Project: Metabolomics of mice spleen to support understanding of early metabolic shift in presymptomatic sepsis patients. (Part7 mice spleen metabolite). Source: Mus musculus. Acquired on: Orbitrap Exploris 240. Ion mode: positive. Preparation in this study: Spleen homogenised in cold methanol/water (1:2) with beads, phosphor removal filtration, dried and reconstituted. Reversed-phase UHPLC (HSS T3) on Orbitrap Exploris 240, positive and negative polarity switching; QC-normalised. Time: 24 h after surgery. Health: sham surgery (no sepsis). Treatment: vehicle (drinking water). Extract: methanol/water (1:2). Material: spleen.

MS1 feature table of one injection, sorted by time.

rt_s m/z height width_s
410 769.374 3.5e5 3
410 891.938 3.3e5 3
410 762.145 3.2e5 3
410 453.259 3.1e5 3
410 504.302 2.9e5 3
410 487.196 2.9e5 3
410 152.107 2.8e5 3
410 202.144 2.8e5 3
411 290.150 1.1e6 3
411 95.086 8.7e5 3
411 605.320 7.0e5 3
411 605.521 5.3e5 3
411 604.920 5.2e5 3
411 302.207 5.1e5 3
411 761.393 4.7e5 3
411 141.091 4.6e5 3
411 123.080 3.7e5 3
411 181.083 3.6e5 3
411 707.423 3.5e5 4
411 374.228 2.7e5 6
411 232.154 2.7e5 3
412 709.623 1.6e6 3
412 500.356 1.5e6 3
412 487.259 1.4e6 3
412 675.328 1.2e6 3
412 709.373 9.1e5 3
412 744.227 9.1e5 3
412 744.027 7.8e5 3
412 692.863 5.7e5 3
412 173.117 5.6e5 3
412 623.318 5.4e5 3
412 359.229 3.3e5 6
412 744.628 3.3e5 3
412 945.828 3.1e5 3
412 618.233 2.8e5 3
412 600.681 2.6e5 3
412 172.133 2.1e6 5
412 342.239 1.4e6 3
412 226.141 1.1e6 4
412 155.107 1.1e6 4
